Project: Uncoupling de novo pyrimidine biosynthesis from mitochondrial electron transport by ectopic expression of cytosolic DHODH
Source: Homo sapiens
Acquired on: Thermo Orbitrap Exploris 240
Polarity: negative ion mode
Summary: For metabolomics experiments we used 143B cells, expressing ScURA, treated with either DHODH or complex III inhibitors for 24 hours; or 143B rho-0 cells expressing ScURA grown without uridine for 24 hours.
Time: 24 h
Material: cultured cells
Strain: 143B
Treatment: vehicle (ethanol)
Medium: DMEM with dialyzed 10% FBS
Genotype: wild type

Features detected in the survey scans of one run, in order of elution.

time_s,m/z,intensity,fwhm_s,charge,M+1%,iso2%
793,647.839,1.5e5,7,-,-,-
795,60.986,5.7e5,12,-,-,-
795,226.865,4.8e5,15,-,-,-
795,157.123,3.4e5,33,-,-,-
795,416.866,2.1e5,11,-,-,-
795,131.035,1.8e5,9,-,-,-
796,61.000,6.4e5,8,-,-,-
796,94.991,2.5e5,25,-,-,-
796,118.993,1.4e5,11,-,-,-
796,113.024,1.2e5,6,-,-,-
796,121.030,9.6e4,7,-,-,-
797,230.914,2.7e5,112,-,-,-
797,550.842,1.7e5,7,-,-,-
798,213.186,1.9e5,7,-,-,-
799,237.134,3.1e5,31,-,-,-
799,407.838,2.1e5,20,-,-,-
799,100.986,1.8e5,28,-,-,-
799,448.897,1.8e5,7,-,-,-
799,218.921,1.7e5,9,-,-,-
799,187.098,1.6e5,13,-,-,-
800,78.959,4.2e5,20,-,-,-
800,165.041,2.5e5,34,-,-,-
801,283.191,1.4e5,8,-,-,-
802,196.895,5.4e5,4,-,-,-
802,71.014,1.7e5,21,-,-,-
803,724.831,5.6e5,40,-,-,-
803,88.004,2.2e5,13,-,-,-
803,94.993,1.4e5,7,-,-,-
805,270.216,2.2e5,8,-,-,-
806,196.895,9.1e5,5,-,-,-
806,275.882,5.6e5,7,-,-,-
807,212.913,1.8e5,9,-,-,-
807,131.071,1.6e5,8,-,-,-
808,272.924,8.0e5,64,-,-,-
808,648.824,2.1e5,6,-,-,-
808,89.043,1.9e5,30,-,-,-
809,60.009,8.0e5,34,-,-,-
809,702.848,3.1e5,65,-,-,-
809,352.924,2.3e5,50,-,-,-
810,214.937,4.1e5,23,-,-,-
810,388.867,2.4e5,62,-,-,-
810,175.933,1.5e5,9,-,-,-
810,256.232,1.1e5,9,-,-,-
811,228.205,2.1e5,11,-,-,-
811,550.842,1.9e5,14,-,-,-
812,199.000,2.2e5,10,-,-,-
812,113.024,1.4e5,7,-,-,-
813,394.872,1.8e5,24,-,-,-
814,96.960,1.8e5,24,-,-,-
815,131.071,1.7e5,5,-,-,-
816,199.134,2.9e5,24,-,-,-
816,84.009,2.0e5,37,-,-,-
817,270.216,1.8e5,23,-,-,-
818,216.925,2.8e5,71,-,-,-
819,88.004,2.7e5,12,-,-,-
819,285.271,2.5e5,7,-,-,-
819,406.840,1.8e5,19,-,-,-
820,572.824,1.8e5,7,-,-,-
821,156.946,1.9e6,55,-,-,-
821,60.986,5.7e5,6,-,-,-
821,176.961,3.3e5,15,-,-,-
821,636.849,2.0e5,10,-,-,-
821,128.997,1.9e5,9,-,-,-
821,115.076,1.7e5,10,-,-,-
822,430.993,2.3e5,22,-,-,-
823,61.000,5.3e5,7,-,-,-
823,162.982,3.6e5,24,-,-,-
824,548.854,1.6e5,10,-,-,-
824,200.174,1.4e5,5,-,-,-
825,115.040,4.7e5,37,-,-,-
826,548.866,1.4e6,99,-,-,-
826,86.975,6.0e5,13,-,-,-
826,94.990,2.3e5,33,-,-,-
826,85.030,2.2e5,58,-,-,-
826,256.241,2.0e5,5,-,-,-
826,131.035,1.9e5,18,-,-,-
826,131.071,1.2e5,7,-,-,-
827,234.936,3.2e5,33,-,-,-
827,88.004,2.2e5,14,-,-,-
829,255.224,2.9e5,62,-,-,-
829,388.867,1.8e5,6,-,-,-
830,61.000,5.4e5,7,-,-,-
830,60.986,4.6e5,7,-,-,-
830,735.821,2.0e5,26,-,-,-
830,185.155,2.0e5,29,-,-,-
830,87.045,1.9e5,36,-,-,-
830,82.030,1.3e5,6,-,-,-
831,161.046,1.4e5,10,-,-,-
831,196.939,2.2e6,106,-,-,-
831,352.924,2.4e5,22,-,-,-
832,112.986,1.9e6,8,-,-,-
832,249.885,3.2e5,9,-,-,-
833,372.902,1.8e6,113,-,-,-
833,768.794,3.8e5,15,-,-,-
834,196.895,5.2e5,6,-,-,-
834,166.054,4.7e5,26,-,-,-
834,86.025,1.4e5,6,-,-,-
835,90.971,2.5e5,33,-,-,-
836,212.913,2.2e5,15,-,-,-
836,392.876,1.7e5,9,-,-,-
836,213.186,1.6e5,14,-,-,-
836,131.071,1.6e5,9,-,-,-
838,746.812,4.4e5,23,-,-,-
838,271.228,2.4e5,31,-,-,-
838,171.066,1.6e5,15,-,-,-
838,111.009,1.2e5,7,-,-,-
839,394.884,8.8e5,27,-,-,-
839,570.849,8.7e5,35,-,-,-
839,592.831,4.9e5,13,-,-,-
839,87.009,4.2e5,115,-,-,-
839,492.861,2.0e5,12,-,-,-
840,239.140,1.7e5,19,-,-,-
841,790.777,1.5e5,7,-,-,-
841,94.993,1.3e5,13,-,-,-
842,416.866,9.4e5,8,-,-,-
842,128.997,2.5e5,4,-,-,-
843,614.812,4.2e5,7,-,-,-
843,184.961,3.2e5,7,-,-,-
843,128.035,2.8e5,26,-,-,-
843,143.108,1.7e5,12,-,-,-
844,438.848,7.3e5,7,-,-,-
844,478.841,3.7e5,5,-,-,-
844,115.040,3.5e5,4,-,-,-
844,281.161,2.5e5,25,-,-,-
845,419.845,5.5e5,5,-,-,-
845,188.939,5.0e5,8,-,-,-
845,78.959,5.0e5,52,-,-,-
845,61.004,2.0e5,26,-,-,-
845,392.856,1.4e5,7,-,-,-
846,399.848,6.4e5,6,-,-,-
846,472.827,5.7e5,6,-,-,-
846,452.831,5.6e5,6,-,-,-
846,505.813,5.3e5,5,-,-,-
846,346.866,4.4e5,5,-,-,-
846,478.812,2.2e5,5,-,-,-
846,338.897,1.8e5,8,-,-,-
846,479.831,9.4e5,6,-,-,-
846,585.796,9.2e5,5,-,-,-
846,558.795,7.4e5,7,-,-,-
846,525.809,5.1e5,5,-,-,-
846,366.863,4.2e5,5,-,-,-
846,770.724,4.0e5,4,-,-,-
846,642.778,3.0e5,6,-,-,-
847,122.968,1.5e6,5,-,-,-
847,631.774,6.0e5,4,-,-,-
847,664.760,5.4e5,5,-,-,-
847,680.769,3.3e5,7,-,-,-
847,532.813,2.2e5,6,-,-,-
847,61.009,1.4e5,8,-,-,-
848,112.986,1.8e6,23,-,-,-
848,691.761,5.8e5,7,-,-,-
848,521.822,5.3e5,4,-,-,-
848,711.756,4.4e5,6,-,-,-
848,764.738,4.0e5,8,-,-,-
848,877.367,2.9e5,5,-,-,-
848,115.076,1.6e5,11,-,-,-
849,166.957,2.1e6,4,-,-,-
850,700.760,4.4e5,4,-,-,-
851,218.921,4.7e5,14,-,-,-
852,236.931,1.1e6,18,-,-,-
854,158.944,2.9e5,6,-,-,-
855,258.913,1.4e6,28,-,-,-
856,61.000,5.1e5,12,-,-,-
857,342.895,6.8e5,11,-,-,-
858,204.971,5.2e5,4,-,-,-
858,74.962,4.3e5,10,-,-,-
858,458.826,2.9e5,6,-,-,-
859,324.885,4.5e5,11,-,-,-
859,430.849,9.4e5,31,-,-,-
859,400.884,9.0e5,9,-,-,-
860,479.831,1.5e6,9,-,-,-
860,400.849,1.0e6,7,-,-,-
860,180.926,8.9e5,25,-,-,-
860,691.760,8.8e5,23,-,-,-
860,79.863,7.3e5,7,-,-,-
860,392.854,6.5e5,23,-,-,-
860,186.972,5.9e5,30,-,-,-
860,208.954,5.9e5,8,-,-,-
860,162.964,5.4e5,4,-,-,-
861,373.867,1.5e6,23,-,-,-
861,334.883,1.1e6,9,-,-,-
861,470.841,1.1e6,22,-,-,-
861,364.877,9.8e5,14,-,-,-
861,499.827,7.7e5,26,-,-,-
861,644.299,6.9e5,12,-,-,-
862,585.796,9.9e5,10,-,-,-
862,162.955,7.5e5,19,-,-,-
862,246.898,7.4e5,20,-,-,-
862,697.438,5.9e5,6,-,-,-
862,124.972,4.0e5,16,-,-,-
862,404.870,3.6e5,13,-,-,-
863,426.849,1.6e6,26,-,-,-
863,352.862,7.9e5,14,-,-,-
864,674.798,1.6e6,6,-,-,-
864,760.094,1.5e6,6,-,-,-
864,758.777,1.3e6,9,-,-,-
864,226.864,1.2e6,5,-,-,-
864,323.905,6.9e5,18,-,-,-
864,294.893,6.7e5,9,-,-,-
864,190.944,6.0e5,14,-,-,-
